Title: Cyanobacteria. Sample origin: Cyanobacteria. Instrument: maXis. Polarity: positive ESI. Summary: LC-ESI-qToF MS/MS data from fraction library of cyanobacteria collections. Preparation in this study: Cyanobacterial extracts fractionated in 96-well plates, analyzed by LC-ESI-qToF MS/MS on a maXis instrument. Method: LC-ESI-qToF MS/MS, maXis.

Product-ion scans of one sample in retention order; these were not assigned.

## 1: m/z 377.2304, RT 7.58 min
BIG PEAKS [above 30% of base peak]	377.230
MID-SIZE PEAKS [10-30%]	375.244
SMALL PEAKS [below 10%]	297.836,143.087,297.190,145.947,301.177,301.146,188.193,121.120,239.165,297.235,167.069,298.881,332.354,375.204

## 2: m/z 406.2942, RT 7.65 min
BIG PEAKS [above 30% of base peak]	406.291
SMALL PEAKS [below 10%]	360.250,109.106,158.094,143.066,269.215,277.079,277.180,223.173,233.115,252.188,239.131,261.087,307.266,329.228,331.161,380.922,225.156,283.222,295.222,129.021,318.865

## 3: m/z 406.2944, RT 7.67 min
BIG PEAKS [above 30% of base peak]	406.291
MID-SIZE PEAKS [10-30%]	360.252
SMALL PEAKS [below 10%]	404.230,241.133,235.193,305.180,140.108,242.120,181.100,220.940,361.857,404.278,162.088,259.126,323.224,370.142,234.190,347.214

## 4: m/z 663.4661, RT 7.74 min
BIG PEAKS [above 30% of base peak]	345.240
MID-SIZE PEAKS [10-30%]	345.205,663.464
SMALL PEAKS [below 10%]	346.241

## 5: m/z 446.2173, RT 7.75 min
BIG PEAKS [above 30% of base peak]	446.215
MID-SIZE PEAKS [10-30%]	345.235
SMALL PEAKS [below 10%]	444.344,340.142,220.078,244.065,283.192,377.326,157.102,145.101,358.212,225.873,244.921,443.335,337.201,409.278,366.238

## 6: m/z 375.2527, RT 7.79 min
BIG PEAKS [above 30% of base peak]	375.249
MID-SIZE PEAKS [10-30%]	373.180
SMALL PEAKS [below 10%]	293.213,240.903,174.124,327.697,259.010,277.139,133.065,147.113,329.241,373.236

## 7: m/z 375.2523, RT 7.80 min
BIG PEAKS [above 30% of base peak]	375.251
SMALL PEAKS [below 10%]	373.188,142.080,360.147,373.140,135.047,184.115,263.116,179.155,243.136,199.093,357.293,277.175

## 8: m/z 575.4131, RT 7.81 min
BIG PEAKS [above 30% of base peak]	575.413
SMALL PEAKS [below 10%]	205.074,305.169,189.095,321.219,237.147,263.129,571.203,236.124,279.157,570.081,236.090,349.143,329.190,350.233,366.894,164.887,235.129,573.388,288.928

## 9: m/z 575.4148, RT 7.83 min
BIG PEAKS [above 30% of base peak]	575.413
SMALL PEAKS [below 10%]	235.125,448.226,573.364,258.194,258.270,400.245,512.758,250.182,351.247,571.888,572.326,263.121,362.947,236.133,92.025,346.244,459.219,572.259,319.217,334.851,436.251

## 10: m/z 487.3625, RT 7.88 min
BIG PEAKS [above 30% of base peak]	487.362
SMALL PEAKS [below 10%]	485.323,255.146,403.345,485.347,268.138,485.789,163.111,152.079,485.111,157.986,191.181,244.896,363.263,324.144,374.324,361.202

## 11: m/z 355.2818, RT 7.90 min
BIG PEAKS [above 30% of base peak]	355.282
MID-SIZE PEAKS [10-30%]	353.212,175.147,295.274,157.187,193.201,111.057,117.068
SMALL PEAKS [below 10%]	185.156,208.167,277.179,350.330,151.108,152.169,309.240,331.324,337.245,131.091,353.178,97.062,305.277,313.289

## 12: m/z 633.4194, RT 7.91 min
BIG PEAKS [above 30% of base peak]	633.420
MID-SIZE PEAKS [10-30%]	430.912,362.926,241.102,226.953,158.963,273.175,631.414,271.171
SMALL PEAKS [below 10%]	287.317,281.143,630.400,374.304,295.200,598.298,292.199,322.240,377.190,538.446,551.184,630.330,249.144

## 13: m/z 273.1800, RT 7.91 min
BIG PEAKS [above 30% of base peak]	273.180
MID-SIZE PEAKS [10-30%]	230.218
SMALL PEAKS [below 10%]	174.137,237.187,270.847,231.211,271.315,188.169,248.224,209.182,229.215,214.055,159.139,212.205

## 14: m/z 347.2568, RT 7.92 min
BIG PEAKS [above 30% of base peak]	347.256
MID-SIZE PEAKS [10-30%]	345.239
SMALL PEAKS [below 10%]	303.187,301.218,186.016,196.239,245.744,304.262,299.194,345.204,123.113,203.150,223.097,124.007,145.109,258.082,130.170,215.122,279.167,270.313,319.185,230.114

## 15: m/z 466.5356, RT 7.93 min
BIG PEAKS [above 30% of base peak]	466.535
MID-SIZE PEAKS [10-30%]	242.290
SMALL PEAKS [below 10%]	185.137,142.049,222.111,396.226,214.251,356.072,392.246,346.704,221.178,226.044,281.049,382.247,273.190,313.275,387.252,277.053,165.120,277.185,289.182,361.202

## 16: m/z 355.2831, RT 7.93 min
BIG PEAKS [above 30% of base peak]	355.281
MID-SIZE PEAKS [10-30%]	331.304,216.821,332.306
SMALL PEAKS [below 10%]	102.038,333.320,285.171,113.077,149.145,220.934,241.040,275.164,353.306,255.095,335.303,314.301,218.913,315.289,353.213,337.309,304.182,273.177

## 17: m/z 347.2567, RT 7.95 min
BIG PEAKS [above 30% of base peak]	347.257
MID-SIZE PEAKS [10-30%]	345.241
SMALL PEAKS [below 10%]	156.138,345.194,309.265,157.117,151.836,189.109,267.180,301.215,345.131,140.066,247.165,154.041,328.837,306.203,345.160,201.124,234.159,267.223,279.144,285.222

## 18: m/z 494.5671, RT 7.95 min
BIG PEAKS [above 30% of base peak]	494.565
MID-SIZE PEAKS [10-30%]	345.236
SMALL PEAKS [below 10%]	242.281,257.165,214.186,492.534,428.175,267.165,427.162,381.194,389.233,451.249,357.147,149.087,158.074,195.112,197.133,353.265,381.297,161.091,425.164,356.662

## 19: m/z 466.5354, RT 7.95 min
BIG PEAKS [above 30% of base peak]	466.535
SMALL PEAKS [below 10%]	383.163,464.339,449.325,451.270,387.246,333.233,264.164,243.947,419.281,388.252,226.955,354.204,463.242,332.815,354.276,399.248,177.110,329.234,379.963,279.121,270.315

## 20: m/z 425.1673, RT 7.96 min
BIG PEAKS [above 30% of base peak]	345.240
MID-SIZE PEAKS [10-30%]	346.245,425.162
SMALL PEAKS [below 10%]	347.252,285.347

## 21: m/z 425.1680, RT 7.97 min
BIG PEAKS [above 30% of base peak]	345.241
MID-SIZE PEAKS [10-30%]	425.165,346.243

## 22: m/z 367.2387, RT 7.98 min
BIG PEAKS [above 30% of base peak]	367.237
MID-SIZE PEAKS [10-30%]	365.228,116.051
SMALL PEAKS [below 10%]	270.323,121.099,234.189,264.189,279.193,324.315,297.369,253.888,321.183,349.076,113.099,236.124,250.182,261.186,322.265,273.180,287.313,280.192,147.117

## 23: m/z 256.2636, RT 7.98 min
BIG PEAKS [above 30% of base peak]	256.264
SMALL PEAKS [below 10%]	171.119,211.124,179.120,163.146,189.160,95.084,217.029,94.071,126.135

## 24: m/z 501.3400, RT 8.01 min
BIG PEAKS [above 30% of base peak]	501.337
MID-SIZE PEAKS [10-30%]	226.947,362.923,235.131
SMALL PEAKS [below 10%]	253.108,299.293,455.324,158.964,499.323,170.105,388.835,499.789,467.284,484.407,315.101,359.123,431.901,387.243,435.262,261.102,363.235,457.330

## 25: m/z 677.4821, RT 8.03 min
BIG PEAKS [above 30% of base peak]	677.474
MID-SIZE PEAKS [10-30%]	177.117,675.422
SMALL PEAKS [below 10%]	674.563,159.079,660.662,602.359,277.195,227.953,321.094,346.173,658.265,307.224,264.289,651.877,212.010,466.515,280.272,327.153,376.996,614.263,300.286

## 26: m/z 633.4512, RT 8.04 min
BIG PEAKS [above 30% of base peak]	633.456
MID-SIZE PEAKS [10-30%]	226.952,430.910,362.926,158.961
SMALL PEAKS [below 10%]	498.907,257.168,310.322,395.334,431.923,631.413,345.241,353.208,308.232,566.887,346.236,570.337,631.456,421.197,513.227,416.261,294.930

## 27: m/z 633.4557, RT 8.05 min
BIG PEAKS [above 30% of base peak]	633.454,226.949
MID-SIZE PEAKS [10-30%]	430.913,362.928
SMALL PEAKS [below 10%]	158.962,631.396,307.218,631.559,119.079,269.090,308.229,587.408,247.140,321.183,305.164,325.266,343.225,420.279,631.439,210.136,299.197,156.802

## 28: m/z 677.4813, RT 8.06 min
BIG PEAKS [above 30% of base peak]	677.477
MID-SIZE PEAKS [10-30%]	409.145,226.948,243.152,265.251,474.844
SMALL PEAKS [below 10%]	463.348,609.468,344.254,658.378,227.065,350.240,336.934,365.176,477.137,542.810,305.169,337.197,404.925,473.813,435.167,472.899

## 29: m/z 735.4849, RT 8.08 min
BIG PEAKS [above 30% of base peak]	735.481
MID-SIZE PEAKS [10-30%]	226.954
SMALL PEAKS [below 10%]	579.792,247.128,331.219,478.251,590.340,296.134,493.513,669.306,733.817,422.313,211.054,405.262,190.090,303.155,231.138,325.158,434.329,528.114,602.008,184.901

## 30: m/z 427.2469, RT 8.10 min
BIG PEAKS [above 30% of base peak]	425.287,427.245
MID-SIZE PEAKS [10-30%]	226.951
SMALL PEAKS [below 10%]	301.138,311.298,288.925,294.947,319.118,281.096,145.101,189.013,407.320,421.239,346.229
